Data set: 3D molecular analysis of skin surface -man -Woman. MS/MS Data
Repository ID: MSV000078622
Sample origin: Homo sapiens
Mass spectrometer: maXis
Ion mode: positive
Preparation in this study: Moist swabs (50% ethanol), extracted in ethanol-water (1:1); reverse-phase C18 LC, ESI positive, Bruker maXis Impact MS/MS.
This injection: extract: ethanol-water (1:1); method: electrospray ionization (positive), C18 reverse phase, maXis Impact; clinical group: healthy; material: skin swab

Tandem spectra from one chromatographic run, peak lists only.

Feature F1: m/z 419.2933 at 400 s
133.090  43; 243.769  62; 250.914  80; 254.152  100; 264.273  90; 268.033  50; 291.172  67; 304.209  60; 308.825  53; 310.285  92; 325.977  53; 335.298  50; 349.237  48; 351.255  52; 371.044  67; 377.236  100; 380.239  60; 380.756  100; 381.237  63; 391.931  58; 395.228  67; 412.896  45; 414.365  57; 416.117  45; 416.380  87; 417.169  52; 417.233  58; 417.371  70.

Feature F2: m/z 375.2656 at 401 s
118.999  83; 140.037  72; 211.054  76; 249.727  50; 295.125  100; 298.234  53; 310.696  38; 312.287  60; 315.181  91; 319.225  28; 324.158  60; 326.779  59; 333.319  74; 337.170  47; 340.137  72; 365.381  78; 370.925  48; 372.333  90; 373.258  93; 373.348  59.

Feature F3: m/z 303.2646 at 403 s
109.102  44; 111.120  40; 130.072  47; 130.999  42; 156.181  44; 193.190  46; 211.202  44; 212.198  35; 229.026  100; 229.220  31; 243.154  46; 243.176  40; 283.163  51; 285.169  45; 285.242  41; 286.249  31; 296.364  40; 297.227  6; 301.132  65.

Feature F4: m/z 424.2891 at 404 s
144.077  84; 163.999  49; 179.124  58; 221.155  45; 235.128  69; 244.151  69; 248.844  43; 266.153  54; 282.226  78; 324.327  100; 325.345  61; 337.210  51; 340.151  52; 340.210  52; 341.069  46; 362.109  54; 365.126  54; 377.303  58; 379.297  51; 395.176  58; 405.252  58; 408.765  58; 409.015  45; 415.265  58; 416.828  66; 421.293  63; 422.237  43; 422.343  49.

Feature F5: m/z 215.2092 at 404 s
123.078  66; 167.004  70; 183.025  52; 197.112  100; 198.107  39; 199.182  64; 204.876  52; 209.093  48.

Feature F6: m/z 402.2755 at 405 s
127.891  76; 129.981  56; 135.009  55; 140.038  64; 165.079  74; 185.096  62; 215.206  70; 239.093  48; 240.132  77; 244.157  91; 253.205  67; 289.809  61; 319.154  64; 333.959  39; 358.133  36; 359.211  24; 366.142  42; 381.362  62; 385.320  56; 391.801  35; 393.201  67; 399.299  42; 399.306  100; 400.248  42; 400.304  45.

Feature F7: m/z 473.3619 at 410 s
124.089  98; 135.094  86; 144.185  49; 172.203  53; 255.169  61; 257.188  88; 265.190  68; 272.161  100; 311.187  73; 334.916  64; 343.219  63; 368.347  61; 377.339  63; 384.427  59; 385.168  51; 400.097  69; 400.718  51; 402.191  56; 415.496  86; 417.271  54; 431.922  51; 431.964  83; 432.394  51; 435.354  58; 441.755  66; 464.335  81; 470.392  97; 471.390  71.

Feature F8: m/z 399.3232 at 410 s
94.038  72; 125.976  61; 220.931  48; 226.015  67; 231.030  66; 236.978  51; 270.037  75; 281.240  49; 283.267  38; 287.152  54; 294.196  56; 296.283  84; 298.282  69; 321.765  100; 348.163  64; 350.666  54; 379.278  56; 379.313  46; 397.220  69; 397.331  54; 397.740  82.

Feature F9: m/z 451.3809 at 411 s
133.085  31; 158.105  37; 166.090  53; 175.043  36; 177.115  46; 177.122  52; 186.850  28; 221.126  35; 257.245  42; 263.117  29; 266.157  36; 280.951  32; 280.974  23; 283.170  29; 284.770  24; 317.220  33; 341.265  30; 346.305  34; 348.249  34; 377.196  23; 383.181  100; 384.181  35; 385.167  29; 387.281  40; 391.191  34; 449.247  39; 449.276  38; 449.321  40.

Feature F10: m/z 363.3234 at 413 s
115.058  25; 133.895  30; 179.116  37; 195.118  75; 196.133  31; 197.129  17; 207.133  20; 220.121  28; 224.880  24; 254.197  23; 257.243  22; 258.249  27; 281.245  100; 282.249  31; 284.918  19; 297.252  25; 319.275  17; 333.229  13; 360.355  20; 361.232  26.

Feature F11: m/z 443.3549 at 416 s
107.093  59; 141.019  56; 213.118  76; 223.095  62; 234.887  46; 273.255  43; 309.273  68; 312.227  66; 329.381  49; 340.357  88; 353.190  50; 357.241  56; 374.102  60; 375.126  60; 378.437  47; 380.919  12; 395.006  21; 395.168  51; 409.268  56; 411.296  54; 412.985  76; 423.297  34; 440.254  35; 440.401  69; 441.261  100; 441.316  31; 441.771  47.

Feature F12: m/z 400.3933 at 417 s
75.051  35; 121.020  28; 122.965  30; 135.002  37; 158.976  36; 213.115  24; 240.064  27; 250.819  26; 273.054  32; 281.187  29; 297.282  23; 311.292  100; 312.288  43; 313.300  27; 316.213  23; 330.939  22; 338.329  24; 338.915  23; 339.238  33; 339.274  28; 352.068  32; 360.256  28; 362.878  27; 365.065  25; 381.311  27; 384.305  39; 398.224  33; 398.844  35.
